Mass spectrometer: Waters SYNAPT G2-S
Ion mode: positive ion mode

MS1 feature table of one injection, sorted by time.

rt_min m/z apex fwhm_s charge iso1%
4.69 715.853 2.3e3 5 1 19
4.69 617.876 2.1e3 5 1 19
4.69 666.759 9.7e2 15 - -
4.69 764.734 8.6e2 19 1 22
4.69 212.956 8.2e2 8 - -
4.69 519.898 7.7e2 6 - -
4.69 296.029 7.2e2 8 - -
4.69 813.831 6.9e2 6 - -
4.69 798.730 5.9e2 8 - -
4.69 392.905 5.7e2 9 - -
4.69 423.921 5.5e2 5 - -
4.69 470.804 5.4e2 13 - -
4.71 791.792 1.5e3 19 - -
4.71 610.850 1.5e3 9 - -
4.71 764.742 1.1e3 7 - -
4.71 568.781 8.0e2 8 - -
4.71 702.834 7.6e2 10 - -
4.71 668.759 7.2e2 12 - -
4.71 126.037 6.1e2 3 - -
4.71 268.113 4.8e2 7 - -
4.72 602.780 7.3e2 7 - -
4.72 504.799 5.2e2 10 - -
4.74 612.807 9.2e2 17 - -
4.74 766.734 6.4e2 18 - -
4.74 806.806 4.8e2 7 - -
4.76 514.830 7.9e2 17 - -
4.76 702.847 6.0e2 7 - -
4.76 604.861 4.8e2 8 - -
4.78 669.864 5.6e2 18 - -
4.78 604.776 5.3e2 14 - -
4.81 237.918 1.2e3 16 - -
4.83 798.720 5.5e2 16 - -
4.84 238.914 2.3e3 15 - -
4.84 800.722 6.0e2 7 - -
4.84 678.072 5.9e2 10 - -
4.87 346.879 9.1e2 7 - -
4.87 140.936 8.3e2 15 - -
4.87 580.093 7.2e2 12 - -
4.87 628.787 4.8e2 6 - -
4.89 810.756 6.4e2 12 - -
4.91 614.806 4.9e2 17 - -
4.94 789.793 1.7e3 19 - -
4.94 695.812 1.5e3 20 - -
4.94 594.844 7.8e2 9 - -
4.96 497.862 2.0e3 20 - -
4.96 301.908 1.9e3 5 - -
4.96 392.905 1.4e3 6 - -
4.96 451.111 1.1e3 4 - -
4.96 597.837 9.6e2 9 - -
4.96 178.873 8.2e2 5 - -
4.96 316.920 7.2e2 7 - -
4.96 363.069 6.9e2 6 - -
4.96 770.889 6.3e2 16 - -
4.96 521.094 5.8e2 5 - -
4.96 483.136 5.3e2 10 - -
4.96 465.090 5.2e2 8 - -
4.96 404.997 5.1e2 4 - -
4.98 127.038 1.7e3 5 - -
4.98 212.068 1.5e3 6 - -
4.98 560.856 1.5e3 5 - -
4.98 462.879 1.4e3 5 - -
4.98 341.026 1.4e3 4 - -
4.98 444.161 1.3e3 13 - -
4.98 758.808 1.2e3 4 - -
4.98 658.831 1.1e3 4 - -
4.98 179.982 1.1e3 8 - -
4.98 216.978 9.1e2 8 - -
4.98 293.029 8.6e2 17 - -
4.98 562.852 7.3e2 3 - -
4.98 541.953 6.4e2 4 - -
4.98 485.045 4.9e2 3 - -
4.99 625.850 9.2e2 6 - -
4.99 723.824 7.3e2 5 - -
5.01 279.110 6.8e2 9 - -
5.03 267.110 2.7e3 8 1 12
5.03 240.268 7.3e2 13 - -
5.03 242.079 6.3e2 9 - -
5.03 250.035 6.2e2 7 - -
5.03 122.071 5.4e2 11 - -
5.04 527.872 2.8e3 11 - -
5.04 182.058 2.4e3 11 1 9
5.04 690.842 2.0e3 10 - -
5.04 514.532 1.2e3 21 - -
5.04 692.838 1.1e3 10 - -
5.04 486.501 8.7e2 15 1 48
5.04 137.071 6.1e2 12 - -
5.04 196.073 4.8e2 10 - -
5.06 239.138 1.1e3 6 - -
5.06 212.079 1.0e3 5 - -
5.06 705.129 6.3e2 13 1 51
5.06 350.925 5.1e2 8 - -
5.08 271.059 2.1e3 11 - -
5.08 529.870 1.4e3 10 - -
5.08 779.149 1.2e3 13 1 51
5.08 326.947 1.0e3 12 - -
5.08 199.107 9.0e2 5 - -
5.08 368.968 5.7e2 7 - -
5.08 368.896 5.1e2 11 - -
5.10 348.929 2.3e3 9 - -
5.10 304.299 1.8e3 19 - -
